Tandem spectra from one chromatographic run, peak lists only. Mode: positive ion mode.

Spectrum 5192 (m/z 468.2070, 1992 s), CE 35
Weak (below 20%) | 432.7159	431.9018	395.8886	338.9885	324.8802	288.0510	248.7888	230.8625
Strong (above 20% of base peak) | 450.1417	414.7933	397.1250	306.2148	289.1955	167.0670

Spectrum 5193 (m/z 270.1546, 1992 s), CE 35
Strong (above 20% of base peak) | 253.1506

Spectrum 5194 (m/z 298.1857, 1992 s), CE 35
Weak (below 20%) | 136.0639
Strong (above 20% of base peak) | 253.0392

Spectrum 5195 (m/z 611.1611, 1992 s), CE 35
Strong (above 20% of base peak) | 287.0808

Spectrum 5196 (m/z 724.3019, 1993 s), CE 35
Weak (below 20%) | 688.2787	680.5363	592.3930	579.0279	578.1332	562.0434	544.2806	502.4753	478.3148	458.3760	415.3154	313.3072
Strong (above 20% of base peak) | 706.2360	412.3633

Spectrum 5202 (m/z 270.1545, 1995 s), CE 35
Strong (above 20% of base peak) | 253.0011

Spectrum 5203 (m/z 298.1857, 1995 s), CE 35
Weak (below 20%) | 135.9512
Strong (above 20% of base peak) | 253.0384

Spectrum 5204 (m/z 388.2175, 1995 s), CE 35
Strong (above 20% of base peak) | 209.0666

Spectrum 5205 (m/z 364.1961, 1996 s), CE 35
Weak (below 20%) | 352.2069	330.2173	312.9735	274.1863	216.9894	204.1688	201.0569	186.9817	134.9081	133.1458	112.8644
Strong (above 20% of base peak) | 349.1179	348.2044	285.0095

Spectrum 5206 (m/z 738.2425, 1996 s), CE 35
Strong (above 20% of base peak) | 720.2861	677.1492	672.9551	640.2814	618.7586	617.4688	576.2505	556.8583	493.4760	482.3471	472.7335	470.1411	409.0736	406.9125

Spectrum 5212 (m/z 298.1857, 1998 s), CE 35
Weak (below 20%) | 136.0356
Strong (above 20% of base peak) | 253.0598

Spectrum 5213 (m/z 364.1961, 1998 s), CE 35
Weak (below 20%) | 328.2562	320.1523	302.1241	277.1109	262.2278	259.9801	201.0596	148.9771	121.0167
Strong (above 20% of base peak) | 346.0980	318.1929	202.0800	184.8544	167.0322

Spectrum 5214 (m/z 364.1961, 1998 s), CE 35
Weak (below 20%) | 357.1455	320.7011	306.2165	301.3061	294.1527	283.1509	277.8953	276.1669	270.2177	204.1316	169.2024	128.9375
Strong (above 20% of base peak) | 348.3482	187.0199

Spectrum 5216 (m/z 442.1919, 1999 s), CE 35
Weak (below 20%) | 424.2771	406.8686	320.3801	302.8901	249.0271	162.8976	144.9944
Strong (above 20% of base peak) | 339.0298	338.4062	321.0039

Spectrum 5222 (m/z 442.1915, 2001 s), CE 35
Weak (below 20%) | 374.0592	356.2289	338.3301	320.1862	162.9259
Strong (above 20% of base peak) | 338.9880	320.8918

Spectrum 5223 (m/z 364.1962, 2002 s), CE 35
Weak (below 20%) | 347.4280	334.2678	292.9453	234.1300	231.2871	202.0991	128.9626	125.0728
Strong (above 20% of base peak) | 346.1826	318.3773	288.1737	277.1632	273.9890	167.0672

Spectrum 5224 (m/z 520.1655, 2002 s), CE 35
Weak (below 20%) | 356.0553	344.0131	338.2348	319.9257	308.3408	162.9717	147.0772
Strong (above 20% of base peak) | 502.6108	484.7804	339.0068	323.0200	320.9408	309.0598	165.0329

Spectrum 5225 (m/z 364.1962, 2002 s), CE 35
Weak (below 20%) | 321.9551	310.7224	285.1238	275.2264	242.0751	205.0644
Strong (above 20% of base peak) | 348.8916	348.1085	330.1560	320.2920	312.6978	186.7868	169.1589	133.0208

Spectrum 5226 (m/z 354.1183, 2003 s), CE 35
Weak (below 20%) | 336.2177
Strong (above 20% of base peak) | 192.0062	174.0940

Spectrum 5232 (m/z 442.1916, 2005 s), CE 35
Weak (below 20%) | 424.2661	338.1647	320.2127	162.8431
Strong (above 20% of base peak) | 338.9524	320.9381

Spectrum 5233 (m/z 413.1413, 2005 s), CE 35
Weak (below 20%) | 268.1885
Strong (above 20% of base peak) | 281.0729

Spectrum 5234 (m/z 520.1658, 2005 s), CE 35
Weak (below 20%) | 356.1616	344.2402	338.1303	319.9935	308.3700	165.0625	162.8563	147.0310
Strong (above 20% of base peak) | 502.3769	484.6777	338.8286	323.1878	320.8695	309.0616

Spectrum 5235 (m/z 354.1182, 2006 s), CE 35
Strong (above 20% of base peak) | 336.1555	191.9738	174.0479

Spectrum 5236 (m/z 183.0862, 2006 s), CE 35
Weak (below 20%) | 141.9635	129.0064	98.8923	68.9221
Strong (above 20% of base peak) | 164.9796	147.0260

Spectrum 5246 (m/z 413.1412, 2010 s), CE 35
Weak (below 20%) | 268.1119
Strong (above 20% of base peak) | 281.0679

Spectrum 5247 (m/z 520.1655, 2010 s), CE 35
Weak (below 20%) | 483.8931	356.0600	344.1313	338.2217	320.0188	165.0550
Strong (above 20% of base peak) | 502.3802	484.8583	338.9965	323.1667	320.9183	309.0072	162.9641	146.9562

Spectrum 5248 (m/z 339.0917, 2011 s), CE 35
Weak (below 20%) | 320.3806	303.1472	253.1136	252.1201	182.0175	159.0862	144.9840	140.9660	136.0984
Strong (above 20% of base peak) | 321.1001	176.9024

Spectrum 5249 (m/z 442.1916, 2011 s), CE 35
Weak (below 20%) | 407.2307	399.1898	354.4314	320.1826	162.8051
Strong (above 20% of base peak) | 425.3293	339.9221	339.0396	321.8580	320.8962

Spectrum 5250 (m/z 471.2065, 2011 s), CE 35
Strong (above 20% of base peak) | 453.0744	427.3867	424.9267	411.2361	407.0780	339.1501	320.8288	309.1573	308.2064	295.1445	294.3508	291.0118	223.1841	222.0211

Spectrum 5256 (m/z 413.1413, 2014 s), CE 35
Weak (below 20%) | 268.2145
Strong (above 20% of base peak) | 281.1161

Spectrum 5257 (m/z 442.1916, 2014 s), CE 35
Weak (below 20%) | 424.9727	375.3453	338.1069	281.1709	162.8456
Strong (above 20% of base peak) | 339.9622	338.9439	321.8128	320.9671

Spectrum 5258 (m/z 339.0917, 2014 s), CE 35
Weak (below 20%) | 329.7737	319.9206	311.1898	302.9909	252.0537	235.1390	181.9925	176.9990	162.8993	159.0145	136.0226
Strong (above 20% of base peak) | 321.0882	253.1515

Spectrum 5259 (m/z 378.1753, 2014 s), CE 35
Weak (below 20%) | 350.4307	342.0238	334.3994	330.0958	321.9155	280.2587	270.2731	252.1288	230.1888	216.7975	181.0703
Strong (above 20% of base peak) | 360.2727	351.2688	248.0833

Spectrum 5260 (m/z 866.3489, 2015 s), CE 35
Strong (above 20% of base peak) | 848.3927	804.0903	734.4453	687.0594	605.2055	548.3162	542.1556	507.3995

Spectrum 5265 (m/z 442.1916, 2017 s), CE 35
Weak (below 20%) | 434.4864	425.2739	407.2627	374.9751	338.2261	162.9618
Strong (above 20% of base peak) | 339.9125	338.8941	321.7841

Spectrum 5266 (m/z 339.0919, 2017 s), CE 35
Weak (below 20%) | 303.2127	297.0793	293.1873	254.1594	253.1604	182.0634	176.8341	162.9698	159.0368	145.0352	141.0570	136.0618
Strong (above 20% of base peak) | 321.0875	320.1730

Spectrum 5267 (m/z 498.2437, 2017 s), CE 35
Weak (below 20%) | 490.6508	481.0976	452.2171	377.3544	366.0397	186.8469
Strong (above 20% of base peak) | 480.1731	462.3255	418.1993	417.3475	383.8454	383.2117	368.3026	291.0002

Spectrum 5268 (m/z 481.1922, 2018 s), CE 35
Weak (below 20%) | 460.2197	438.1851	430.1458	415.2839	391.3172
Strong (above 20% of base peak) | 464.3493	463.3134	462.4232	445.0618	427.8076	417.1041	395.8793	378.3645	319.2016

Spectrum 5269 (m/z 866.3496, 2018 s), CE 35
Weak (below 20%) | 848.2366	545.4471
Strong (above 20% of base peak) | 857.0826	836.8912	830.0507	799.7768	733.8476	714.3124	704.3251	698.3099	695.6439	542.1404	498.0272	372.0215

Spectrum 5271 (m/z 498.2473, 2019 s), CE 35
Weak (below 20%) | 454.1878	430.6978	417.2518	395.4778	368.2251	295.1650	254.9664
Strong (above 20% of base peak) | 481.2383	480.2716	462.1111	436.1635	336.2084	186.9933	158.7993

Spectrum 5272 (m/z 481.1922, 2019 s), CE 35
Weak (below 20%) | 473.3039	471.6781	464.3438	436.3245	435.3158	412.8881	378.7124	348.7251	311.0640	176.8143	174.9500
Strong (above 20% of base peak) | 463.1181	396.1639	318.8341

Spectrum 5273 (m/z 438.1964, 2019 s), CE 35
Weak (below 20%) | 419.3530	402.9990	378.3940	372.1941	359.3970	341.2164	340.2081	273.7329
Strong (above 20% of base peak) | 428.7931	421.1436	420.2139	392.3151	276.3311	241.0829

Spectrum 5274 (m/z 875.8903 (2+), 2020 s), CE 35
Strong (above 20% of base peak) | 1273.4039	1150.5930	1144.1892	1132.4985	1126.3668	1045.4949	921.5347	857.9946	807.4527	607.4016	601.1068	589.3625	502.1243	478.3224

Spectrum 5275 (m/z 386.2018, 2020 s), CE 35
Weak (below 20%) | 366.9422	333.2353	326.3879	311.0387	263.1794	237.1105	231.0544	223.9961	178.9090
Strong (above 20% of base peak) | 369.1029	368.2353	350.9520	340.3284	294.9606

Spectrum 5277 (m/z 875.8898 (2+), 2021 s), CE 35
Weak (below 20%) | 1049.4623	903.4863	702.2284
Strong (above 20% of base peak) | 1273.2803	1150.5774	1144.1619	1126.3820	921.4507	857.8499	706.5334	607.3936	601.1498	502.1285	478.2227

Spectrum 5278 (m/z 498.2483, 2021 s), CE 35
Weak (below 20%) | 438.4494	418.4509	396.1853	367.2857	357.1658	334.2794	251.1556	187.0543
Strong (above 20% of base peak) | 488.9120	486.1669	481.2992	480.2165	417.2005	167.1172

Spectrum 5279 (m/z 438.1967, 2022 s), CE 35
Weak (below 20%) | 396.4416	394.2475	393.1919	364.3738	341.1011	231.1940
Strong (above 20% of base peak) | 430.2564	428.9530	421.0885	420.1501	392.2027	359.2040	276.1810	241.2284

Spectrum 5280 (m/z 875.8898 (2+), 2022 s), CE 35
Weak (below 20%) | 1132.5647	1049.4628	819.4304
Strong (above 20% of base peak) | 1273.2822	1150.5486	1144.2615	1126.2894	921.3926	858.1194	702.1553	607.3492	601.0813	502.0451	478.3321

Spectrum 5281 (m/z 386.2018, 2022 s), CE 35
Weak (below 20%) | 351.0772	341.2771	332.8395	326.3486	239.2400	236.9591	231.1684	225.1401	148.0774	120.9873
Strong (above 20% of base peak) | 368.9383	368.0046	340.3708	294.9006

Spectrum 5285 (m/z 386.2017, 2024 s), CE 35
Weak (below 20%) | 376.9018	332.8682	324.2422	314.3160	258.7900	239.1654	223.9961	195.1067	193.0926	179.0122	147.0503
Strong (above 20% of base peak) | 368.7110	351.0164	295.0212

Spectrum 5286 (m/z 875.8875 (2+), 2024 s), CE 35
Weak (below 20%) | 1132.6992	702.2938
Strong (above 20% of base peak) | 1273.3055	1150.6212	1144.1674	1126.2605	1049.4181	921.5586	857.9130	819.3974	607.3420	601.0464	502.1446	478.3283

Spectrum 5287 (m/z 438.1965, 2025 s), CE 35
Weak (below 20%) | 426.4536	415.3860	402.2856	400.1273	392.4223	306.1179	275.0978	258.0437	169.1076
Strong (above 20% of base peak) | 421.0307	420.0435	359.3428	276.2622	241.1573

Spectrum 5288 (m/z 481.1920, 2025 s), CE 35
Weak (below 20%) | 471.8814	446.0672	445.2206	436.2561	427.2821	423.1511	401.2021	400.1433	385.2256	378.3184	313.3173
Strong (above 20% of base peak) | 463.1519	396.0078	319.1624

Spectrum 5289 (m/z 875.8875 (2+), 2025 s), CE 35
Weak (below 20%) | 1144.3854	1049.4116	807.3950	702.1698
Strong (above 20% of base peak) | 1273.3665	1150.5916	1126.1687	921.4470	858.4174	857.8116	607.2704	601.1006	502.1548	478.3560

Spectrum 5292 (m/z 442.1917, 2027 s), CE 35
Weak (below 20%) | 424.3219	374.1373	338.2181	320.1812	162.9259
Strong (above 20% of base peak) | 338.8519	320.9172

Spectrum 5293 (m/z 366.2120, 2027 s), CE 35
Weak (below 20%) | 358.0005	331.1322	313.1252	304.2193	286.0548	204.1911	168.9719	155.0274	133.0913	118.1167
Strong (above 20% of base peak) | 348.2020	320.7452	158.9763	114.9904

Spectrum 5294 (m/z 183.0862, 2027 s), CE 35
Weak (below 20%) | 155.0138	141.9092	128.9831	68.8794
Strong (above 20% of base peak) | 164.9599	147.0516

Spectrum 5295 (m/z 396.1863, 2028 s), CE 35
Weak (below 20%) | 387.2882	343.2351	342.2984	331.2980	292.1904	272.9242	267.3168	262.3251
Strong (above 20% of base peak) | 379.1563	378.2520	333.0588	234.2417	203.0817	171.1213

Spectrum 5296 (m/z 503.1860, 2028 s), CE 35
Weak (below 20%) | 327.2672	323.1369
Strong (above 20% of base peak) | 341.1805

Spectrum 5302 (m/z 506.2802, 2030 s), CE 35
Strong (above 20% of base peak) | 327.1568

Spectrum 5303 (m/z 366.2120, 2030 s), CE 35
Weak (below 20%) | 330.2712	322.1592	321.0096	308.1724	304.3548	264.0176	158.0577	132.8597
Strong (above 20% of base peak) | 348.1625	323.2037	320.2774	204.1921	158.9198	115.0397

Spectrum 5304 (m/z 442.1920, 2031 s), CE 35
Weak (below 20%) | 433.4826	428.3025	425.3073	420.5177	415.8230	413.1704	398.3161	396.4153	356.1166	301.0378	280.0528
Strong (above 20% of base peak) | 424.1575	338.8539	321.1703

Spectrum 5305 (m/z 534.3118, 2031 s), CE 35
Strong (above 20% of base peak) | 327.2020

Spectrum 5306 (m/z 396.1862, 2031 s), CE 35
Weak (below 20%) | 384.7899	361.0619	359.7414	350.3585	336.1004	232.1214	188.8719
Strong (above 20% of base peak) | 379.0575	378.1858	368.7010	360.3649	306.0715	234.0646	217.1983

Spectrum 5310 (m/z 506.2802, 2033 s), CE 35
Strong (above 20% of base peak) | 327.1486

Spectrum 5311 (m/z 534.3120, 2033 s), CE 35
Strong (above 20% of base peak) | 327.2346

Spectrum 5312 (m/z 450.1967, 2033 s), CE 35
Weak (below 20%) | 270.8350	247.0793	229.1414
Strong (above 20% of base peak) | 432.4106	300.8666	295.0911	264.9871	258.7822	252.7233	234.9459	217.0056	205.0470	162.8508	145.0841

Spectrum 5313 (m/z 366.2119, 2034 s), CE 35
Weak (below 20%) | 336.1978	323.3322	322.7087	321.0368	304.3318	293.9127	236.1713	195.1663	190.9890	158.9606	114.9442
Strong (above 20% of base peak) | 348.2303	320.1330	204.0329

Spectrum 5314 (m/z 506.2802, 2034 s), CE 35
Strong (above 20% of base peak) | 328.3241	327.2389

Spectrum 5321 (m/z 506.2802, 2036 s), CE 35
Strong (above 20% of base peak) | 327.1767

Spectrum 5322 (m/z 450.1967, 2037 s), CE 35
Weak (below 20%) | 432.8933	270.8236	247.0929	186.9897	175.0140
Strong (above 20% of base peak) | 301.0249	294.8853	265.1380	258.8264	234.9076	217.0502	205.0457	163.0424	145.0551

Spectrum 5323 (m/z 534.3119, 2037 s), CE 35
Strong (above 20% of base peak) | 327.3030

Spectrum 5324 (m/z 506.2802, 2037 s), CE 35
Weak (below 20%) | 489.7639
Strong (above 20% of base peak) | 328.2027	327.2538

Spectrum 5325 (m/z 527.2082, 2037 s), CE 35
Weak (below 20%) | 510.6834	509.4764	508.6749	491.4301	465.6879	407.1775	396.3812	377.3715	364.2465	293.2726
Strong (above 20% of base peak) | 365.2611

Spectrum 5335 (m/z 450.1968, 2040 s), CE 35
Weak (below 20%) | 270.8256	228.9994
Strong (above 20% of base peak) | 432.9040	300.8089	294.9496	265.0924	258.7853	252.7777	247.1189	235.0660	217.0388	204.9898	162.8866	145.0210

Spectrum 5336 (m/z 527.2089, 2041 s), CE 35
Weak (below 20%) | 517.2881	321.2527	182.9853
Strong (above 20% of base peak) | 365.2606

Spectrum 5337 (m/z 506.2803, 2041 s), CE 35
Weak (below 20%) | 489.8754
Strong (above 20% of base peak) | 328.1756	327.1747

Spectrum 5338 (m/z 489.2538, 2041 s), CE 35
Weak (below 20%) | 472.4204	471.1955	390.1880	356.1360	346.2740	342.8810	337.2782	327.2505	316.0563	253.8322
Strong (above 20% of base peak) | 480.0898	445.1969	357.2537	309.0510

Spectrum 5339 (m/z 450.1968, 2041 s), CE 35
Strong (above 20% of base peak) | 433.7768	301.8755	300.8874	296.0107	294.9409	259.8009	253.8138	252.7291	235.9310	234.9270	218.0518	217.0250	146.0250	145.0069

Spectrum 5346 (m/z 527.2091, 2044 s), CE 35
Weak (below 20%) | 509.3511	508.7153	464.3290	380.2748	359.0419	235.2208
Strong (above 20% of base peak) | 365.2629

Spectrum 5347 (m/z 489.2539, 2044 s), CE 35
Weak (below 20%) | 480.9549	453.2585	442.4654	316.8680	227.0587
Strong (above 20% of base peak) | 472.0750	471.2015	445.2716	444.4661	443.1993	358.0801	357.1501	327.2512	315.0538

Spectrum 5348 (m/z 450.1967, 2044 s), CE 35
Strong (above 20% of base peak) | 301.8453	300.8752	296.0717	294.9554	266.0140	258.8194	253.7229	235.8695	234.8981	218.1004	217.0497	162.9931	146.0483	145.0259

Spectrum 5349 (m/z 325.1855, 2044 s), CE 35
Weak (below 20%) | 307.1573	262.7766	162.8444
Strong (above 20% of base peak) | 269.2308	268.1786

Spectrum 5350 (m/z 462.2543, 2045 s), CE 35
Weak (below 20%) | 209.1048
Strong (above 20% of base peak) | 283.1674

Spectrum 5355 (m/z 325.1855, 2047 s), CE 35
Weak (below 20%) | 306.9215	263.0916	162.9398
Strong (above 20% of base peak) | 269.2802	268.1465

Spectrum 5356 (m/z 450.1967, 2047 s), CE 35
Strong (above 20% of base peak) | 433.2542	301.9734	301.0384	296.0231	295.0587	259.1794	252.7871	236.0412	234.9303	218.1769	217.1252	163.9646	146.0689	145.0857

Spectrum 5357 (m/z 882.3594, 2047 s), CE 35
Strong (above 20% of base peak) | 864.0616	838.3188	749.9256	706.4673	702.3369	628.7061	602.0245	583.8865	566.1938	504.5315	492.2346	358.1021	340.0186

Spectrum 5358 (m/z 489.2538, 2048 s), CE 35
Weak (below 20%) | 453.1755	432.9432	415.1486	309.1486	246.9535
Strong (above 20% of base peak) | 471.4797	445.1473	443.3789	403.1834	401.2386	391.3237	357.2227	335.3843	327.1842

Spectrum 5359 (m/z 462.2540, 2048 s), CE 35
Weak (below 20%) | 209.1018
Strong (above 20% of base peak) | 283.1130

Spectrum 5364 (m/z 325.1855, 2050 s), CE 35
Weak (below 20%) | 307.1046	263.1359	212.1456	163.0669
Strong (above 20% of base peak) | 269.1763	268.1411

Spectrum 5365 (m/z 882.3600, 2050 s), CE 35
Strong (above 20% of base peak) | 864.5574	767.3469	719.8425	587.3612	570.3621	559.8539

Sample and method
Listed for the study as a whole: Petroselinum crispum, blank sample
Acquired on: LTQ-FT (Thermo Fisher Scientific)
Sample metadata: treatment: greenhouse grown, 34S labeled; organism: Petroselinum crispum; tissue: shoot; cultivar: Paramount
Dataset: LC-MS analysis of parsley
Repository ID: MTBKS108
